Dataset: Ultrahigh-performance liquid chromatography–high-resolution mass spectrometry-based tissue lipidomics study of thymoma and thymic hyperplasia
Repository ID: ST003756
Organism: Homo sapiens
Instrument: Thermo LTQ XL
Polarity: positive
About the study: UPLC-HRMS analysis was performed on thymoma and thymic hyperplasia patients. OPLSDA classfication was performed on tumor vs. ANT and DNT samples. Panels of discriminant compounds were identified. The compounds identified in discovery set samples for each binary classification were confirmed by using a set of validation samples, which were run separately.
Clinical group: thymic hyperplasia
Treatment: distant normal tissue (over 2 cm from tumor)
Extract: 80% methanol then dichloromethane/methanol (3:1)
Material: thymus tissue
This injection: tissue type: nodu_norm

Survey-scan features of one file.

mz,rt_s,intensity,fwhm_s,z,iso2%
374.361,764,4.8e3,104,-,-
862.534,765,6.0e3,19,1,-
749.575,767,1.3e4,17,1,-
598.574,767,1.1e4,34,-,-
643.632,767,7.1e3,33,1,-
746.601,767,6.1e3,17,1,-
746.534,767,5.9e3,15,-,-
126.054,767,5.9e3,110,-,-
791.624,768,1.0e4,20,-,-
167.154,768,3.6e3,31,-,-
460.267,769,9.5e3,137,-,-
746.543,769,7.2e3,16,1,-
950.508,769,5.4e3,21,1,-
605.524,769,5.3e3,11,1,-
756.631,770,6.8e3,15,-,-
796.581,770,5.2e3,20,1,-
122.096,770,5.1e3,135,-,-
599.577,770,4.3e3,24,-,-
130.086,771,1.2e4,180,-,-
141.138,771,1.1e4,116,-,-
157.133,771,1.0e4,134,-,-
186.043,772,1.0e4,132,-,-
196.814,772,5.1e3,10,-,-
824.648,774,5.0e3,20,-,-
787.667,774,3.9e3,14,-,-
272.937,774,3.8e3,109,-,-
690.600,776,6.1e3,20,-,-
196.154,776,4.7e3,94,-,-
813.616,777,4.3e3,17,-,-
457.434,778,3.7e3,38,-,-
652.584,779,3.7e3,24,-,-
150.112,780,7.1e3,117,-,-
688.584,780,4.5e3,17,-,-
111.091,781,5.6e4,64,-,-
145.169,782,6.8e4,33,-,-
104.070,782,1.6e4,280,-,-
716.615,782,8.2e3,18,1,-
194.117,782,4.5e3,77,-,-
804.644,782,4.4e3,16,1,-
143.154,784,1.3e4,103,-,-
812.613,784,8.0e3,19,-,-
761.650,785,2.5e4,20,1,10
325.219,785,4.8e3,125,-,-
196.808,786,5.1e3,7,-,-
115.122,787,7.4e4,22,-,-
110.059,787,1.1e4,135,-,-
112.075,787,3.9e3,16,-,-
116.106,788,1.7e4,146,-,-
145.169,791,6.6e4,18,-,-
799.667,792,6.2e4,18,-,-
801.671,794,5.8e3,20,-,-
384.934,796,8.6e3,136,-,-
196.810,796,4.6e3,7,-,-
813.681,797,1.7e4,23,1,12
109.075,799,4.8e3,13,-,-
831.691,800,1.4e4,21,1,14
780.586,801,5.7e3,21,1,-
103.122,802,7.5e3,78,-,-
776.612,802,3.8e3,24,1,-
758.183,803,6.5e3,7,-,-
294.981,803,4.7e3,123,-,-
760.196,803,4.5e3,16,-,-
758.256,804,8.9e3,15,1,58
764.211,805,5.6e3,13,-,-
104.106,807,2.1e4,131,-,-
814.281,807,8.4e3,15,1,-
762.235,807,4.3e3,12,-,-
772.617,808,5.7e3,21,-,-
117.138,809,2.6e4,143,-,-
758.244,810,6.5e3,10,-,-
805.675,811,4.8e3,23,-,-
825.681,818,5.3e3,21,1,-
378.999,819,5.8e3,129,-,-
184.180,820,1.6e4,127,-,-
802.628,820,6.7e3,27,-,-
198.692,820,4.0e3,45,-,-
115.122,821,6.7e4,20,-,-
324.216,821,3.7e4,125,-,-
111.091,825,5.6e4,39,-,-
530.345,828,2.0e4,128,1,8
592.600,829,4.7e3,15,-,-
614.570,830,2.0e4,12,1,-
850.664,830,7.8e3,19,1,22
690.601,833,4.6e4,10,1,6
144.101,833,8.4e3,61,-,-
196.805,833,5.4e3,8,-,-
586.538,834,8.5e3,13,1,-
662.570,835,4.1e4,11,1,6
782.603,835,2.7e4,13,1,14
818.587,835,1.4e4,52,1,-
792.667,835,1.2e4,20,1,16
608.595,835,3.9e3,17,-,-
480.306,836,1.5e4,11,1,-
196.809,836,6.2e3,25,-,-
762.599,837,4.8e4,12,1,7
358.367,837,3.1e4,52,-,-
665.490,837,6.8e3,12,1,-
812.613,837,4.4e3,12,1,-
736.540,837,4.1e3,23,-,-
824.649,838,9.1e3,15,1,-
844.602,838,7.7e3,67,1,20
502.314,838,4.2e3,35,-,-
617.509,839,1.3e4,10,1,-
118.086,840,7.1e4,4,-,-
330.336,840,2.9e4,240,-,-
876.681,840,2.2e4,11,1,14
818.683,840,1.2e4,20,1,-
196.810,840,7.0e3,6,-,-
764.636,840,6.9e3,15,-,-
359.370,840,4.8e3,45,-,-
657.583,840,3.9e3,34,-,-
643.524,841,9.2e3,11,1,-
198.690,841,4.3e3,29,-,-
790.652,842,4.8e3,19,1,-
545.458,842,4.7e3,33,-,-
634.611,843,4.5e4,10,1,8
1134.784,843,1.4e4,11,1,24
552.569,843,7.8e3,10,1,-
1151.811,843,4.7e3,11,1,-
331.339,843,4.6e3,34,-,-
829.675,843,3.6e3,29,-,-
118.086,845,7.3e4,4,-,-
431.382,845,4.6e3,26,-,-
659.498,845,3.7e3,12,-,-
950.799,846,1.4e4,13,1,-
922.767,846,9.2e3,21,1,-
948.783,847,2.3e4,16,1,-
826.664,847,1.6e4,18,1,17
544.455,848,1.7e4,30,-,-
976.814,848,1.6e4,15,1,29
760.582,848,7.0e3,10,1,-
102.129,848,4.5e3,6,-,-
464.371,848,4.3e3,50,-,-
516.424,849,1.9e4,28,1,-
651.673,849,7.3e3,8,1,-
946.767,849,7.1e3,17,1,-
416.371,849,4.4e3,10,-,-
600.517,849,4.0e3,26,-,-
1108.768,850,2.9e4,8,1,22
221.060,850,9.4e3,36,-,-
470.418,850,5.3e3,26,-,-
920.752,850,4.2e3,15,-,-
824.612,850,4.0e3,4,-,-
664.586,851,5.8e4,6,1,-
692.617,851,4.3e4,6,1,8
800.651,851,1.7e4,8,1,17
974.797,851,1.0e4,19,1,-
1125.794,851,6.6e3,12,1,-
640.574,852,9.4e3,9,-,-
756.588,852,5.0e3,19,1,-
1147.322,852,4.6e3,4,-,-
956.787,852,4.5e3,25,1,-
848.694,852,3.7e3,20,-,-
852.680,853,3.0e4,9,1,12
630.616,853,2.4e4,8,1,-
675.674,853,1.0e4,7,1,-
488.392,853,6.1e3,27,-,-
716.637,854,1.9e4,7,1,10
813.753,855,2.4e4,8,1,20
814.612,855,1.0e4,8,1,-
198.687,855,6.4e3,7,-,-
814.808,855,6.4e3,10,-,-
813.463,855,5.9e3,8,3,-
813.446,855,4.7e3,9,2,-
883.645,856,6.9e4,7,1,11
825.658,856,1.9e4,5,2,-
1017.623,856,8.7e3,7,1,-
951.631,856,8.1e3,7,1,-
813.436,856,5.5e3,9,2,-
813.418,856,4.8e3,6,2,-
835.662,857,5.5e4,8,1,11
732.588,857,2.2e4,9,1,-
814.636,857,1.9e4,7,-,-
688.606,857,7.8e3,10,1,-
813.891,857,7.7e3,6,-,-
814.800,857,7.5e3,7,-,-
203.674,857,7.0e3,11,-,-
813.410,857,5.1e3,7,-,-
813.353,857,5.1e3,7,2,-
203.549,857,4.6e3,6,-,-
851.636,857,4.2e3,11,-,-
814.862,857,3.9e3,7,-,-
813.968,857,3.9e3,6,2,-
972.732,858,7.0e4,8,1,16
203.423,858,1.3e4,13,-,-
892.675,858,5.4e3,9,-,-
814.020,858,5.1e3,7,-,-
429.110,858,5.0e3,7,-,-
738.622,858,4.6e3,20,-,-
814.914,858,4.4e3,5,-,-
813.396,858,4.3e3,6,-,-
813.339,858,4.1e3,7,2,-
813.956,858,3.9e3,7,-,-
813.428,858,3.7e3,7,2,-
813.710,859,6.8e4,10,1,15
273.493,859,7.1e3,32,-,-
813.479,859,4.0e3,8,-,-
196.811,860,1.3e4,11,-,-
813.782,860,1.0e4,15,-,-
198.692,860,6.1e3,12,-,-
842.659,861,1.3e4,20,-,-
200.132,861,5.7e3,7,-,-
788.820,861,5.7e3,6,-,-
617.916,861,4.4e3,7,-,-
787.405,861,4.3e3,6,2,-
965.493,861,4.2e3,8,-,-
787.990,861,4.1e3,7,-,-
787.926,861,4.0e3,6,-,-
787.351,861,3.8e3,8,2,-
647.457,862,7.0e4,9,1,9
788.702,862,4.3e4,8,1,-
594.580,862,4.1e4,8,1,-
799.645,862,1.4e4,6,2,-
196.920,862,1.4e4,10,-,-
812.654,862,1.4e4,10,2,-
813.615,862,1.3e4,5,-,-
283.741,862,1.1e4,19,-,-
789.649,862,9.8e3,8,-,-
794.765,862,6.1e3,21,-,-
825.619,862,5.6e3,5,-,-
146.165,862,5.6e3,21,-,-
787.339,862,4.4e3,6,2,-
197.045,862,4.1e3,5,-,-
790.242,862,3.8e3,7,-,-
857.629,863,5.8e4,10,1,13
809.648,863,4.3e4,9,1,10
198.694,863,8.9e3,10,-,-
197.170,863,6.8e3,9,-,-
871.680,863,5.0e3,6,-,-
787.395,863,4.5e3,4,-,-
1192.975,863,4.5e3,5,2,-
946.715,864,5.8e4,7,1,15
691.669,864,4.6e4,9,1,11
787.719,864,3.0e4,8,1,20
787.736,864,1.7e4,12,1,-
787.556,864,1.1e4,11,1,-
787.797,864,9.5e3,9,1,27
639.638,864,8.7e3,9,1,-
925.615,864,6.6e3,9,1,-
628.599,864,5.9e3,13,1,-
866.660,864,5.2e3,8,-,-
813.572,864,5.1e3,4,-,-
787.368,864,4.8e3,8,2,-
829.633,864,3.9e3,7,-,-
196.813,865,1.2e4,16,-,-
787.542,865,8.1e3,12,-,-
991.607,865,6.7e3,10,1,-
813.598,865,5.6e3,5,-,-
813.795,865,4.5e3,8,-,-
494.563,866,9.7e3,14,1,-
788.736,866,7.6e3,8,-,-
878.697,866,3.8e3,18,-,-
580.600,866,3.8e3,5,-,-
814.663,867,1.3e4,8,-,-
896.709,867,1.3e4,7,1,29
240.268,867,9.8e3,10,-,-
523.598,867,6.6e3,26,-,-
198.696,867,6.1e3,17,-,-
769.656,867,4.2e3,10,-,-
665.653,868,5.2e4,7,1,12
924.740,868,2.7e4,7,1,-
868.675,868,7.5e3,9,1,-
813.760,868,7.5e3,6,-,-
602.584,868,7.2e3,8,-,-
521.538,868,6.7e3,12,-,-
504.512,869,4.1e4,9,1,-
771.638,869,5.2e3,8,1,-
658.647,869,3.6e3,5,-,-
609.627,870,2.2e4,13,1,-
635.642,870,6.9e3,18,1,-
843.664,871,8.0e3,7,-,-
926.743,871,7.2e3,13,-,-
654.563,871,5.2e3,12,-,-
752.638,871,4.5e3,27,1,-
698.253,872,3.3e4,11,1,28
780.669,872,8.1e3,9,1,-
530.527,872,8.0e3,16,-,-
806.683,872,7.9e3,11,-,-
470.418,872,5.6e3,25,-,-
626.568,872,5.1e3,7,-,-
778.653,872,4.2e3,12,1,-
119.089,872,3.9e3,91,-,-
947.768,872,3.9e3,17,-,-
800.614,873,3.5e4,7,1,9
956.788,873,2.7e4,9,1,-
954.771,873,1.2e4,13,1,-
682.595,873,7.3e3,11,-,-
902.696,873,5.6e3,7,1,-
167.012,873,4.2e3,29,-,-
701.249,873,4.1e3,28,-,-
748.583,873,4.0e3,6,-,-
965.820,873,3.8e3,12,-,-
810.679,874,4.2e4,6,1,12
708.611,874,3.5e4,6,1,-
777.778,874,1.9e4,9,1,16
680.579,874,1.7e4,6,1,-
928.756,874,1.5e4,13,1,-
572.486,874,1.3e4,23,-,-
302.305,874,7.5e3,37,-,-
972.782,874,6.1e3,33,1,-
194.060,874,5.0e3,84,-,-
658.621,874,4.8e3,30,-,-
198.690,874,4.6e3,10,-,-
644.635,874,4.1e3,32,-,-
855.736,874,4.0e3,7,-,-
304.299,874,3.9e3,25,-,-
464.371,874,3.6e3,35,-,-
544.455,875,1.7e4,23,1,-
924.783,875,1.7e4,14,1,17
824.612,875,9.2e3,7,1,-
632.607,875,5.5e3,29,-,-
706.595,875,5.2e3,6,-,-
813.653,875,4.5e3,6,-,-
934.804,875,4.1e3,10,1,-
807.687,875,3.6e3,10,-,-
952.814,876,3.1e4,7,1,14
139.122,876,1.5e4,38,-,-
734.626,876,1.1e4,6,1,-
134.986,876,8.4e3,46,-,-
1122.782,876,7.9e3,7,1,-
803.793,876,5.8e3,10,-,-
1000.813,876,4.7e3,32,-,-
1016.844,876,4.5e3,13,1,-
832.698,876,4.3e3,43,1,-
150.112,876,4.2e3,6,-,-
522.595,877,2.0e4,18,-,-
990.829,877,1.1e4,14,1,-
430.407,877,1.1e4,117,-,-
661.641,877,8.5e3,31,-,-
962.798,877,7.0e3,13,1,-
740.637,877,5.0e3,22,1,-
980.835,877,4.9e3,13,-,-
637.657,877,3.9e3,7,-,-
794.685,878,4.0e4,9,1,-
592.600,878,1.1e4,7,1,-
718.595,878,9.7e3,28,1,-
949.785,878,6.8e3,27,-,-
908.765,878,5.6e3,6,1,-
573.490,878,4.2e3,32,-,-
885.659,878,3.6e3,5,-,-
125.107,879,1.8e4,37,-,-
267.982,879,1.0e4,39,-,-
988.813,879,6.8e3,12,1,-
551.629,879,5.0e3,48,-,-
872.631,879,4.0e3,6,-,-
638.652,879,3.7e3,24,-,-
923.771,879,3.6e3,23,-,-
766.653,880,1.8e4,11,1,-
768.669,881,9.0e3,13,1,-
205.085,881,5.9e3,23,-,-
532.542,881,5.3e3,14,-,-
634.622,881,3.8e3,14,-,-
660.637,882,2.1e4,28,-,-
883.246,882,1.0e4,5,1,27
834.213,882,8.6e3,4,-,-
670.595,882,4.1e3,15,-,-
854.742,882,3.9e3,11,-,-
624.233,882,3.9e3,42,-,-
820.699,883,2.6e4,12,1,9
950.798,883,2.1e4,15,1,-
888.298,883,6.8e3,6,1,57
1004.846,883,5.4e3,14,-,-
307.054,883,4.2e3,32,-,-
938.776,884,8.7e3,14,-,-
801.624,884,8.3e3,7,-,-
801.756,884,7.5e3,6,-,-
846.618,885,3.8e4,13,1,13
978.830,885,1.6e4,15,1,-
792.668,885,1.1e4,15,1,-
803.664,885,4.1e3,4,-,-
998.798,885,3.8e3,26,-,-
878.697,886,5.8e4,7,1,18
823.663,886,2.1e4,7,1,-
960.729,886,1.6e4,7,1,-
833.706,886,1.5e4,7,1,19
948.782,886,9.9e3,29,-,-
196.812,886,9.4e3,21,-,-
223.148,886,7.8e3,104,-,-
673.537,886,6.3e3,27,-,-
200.423,886,4.7e3,8,-,-
1005.622,886,4.6e3,6,-,-
780.632,886,4.6e3,46,-,-
939.630,886,4.3e3,7,-,-
1026.829,886,3.8e3,6,-,-
871.644,887,2.7e4,7,1,-
608.595,887,1.3e4,6,1,-
976.813,887,9.8e3,25,1,-
113.070,887,3.6e3,28,-,-
191.085,887,3.6e3,102,-,-
828.681,889,1.9e4,12,1,22
801.716,889,1.6e4,7,1,-
550.626,889,1.4e4,31,-,-
802.715,889,9.7e3,8,-,-
801.596,889,3.8e3,6,-,-
604.600,889,3.6e3,5,-,-
429.404,890,7.2e4,38,-,-
679.668,890,1.9e4,6,1,-
776.650,890,1.4e4,8,1,-
196.810,890,8.7e3,5,-,-
846.714,890,4.9e3,15,-,-
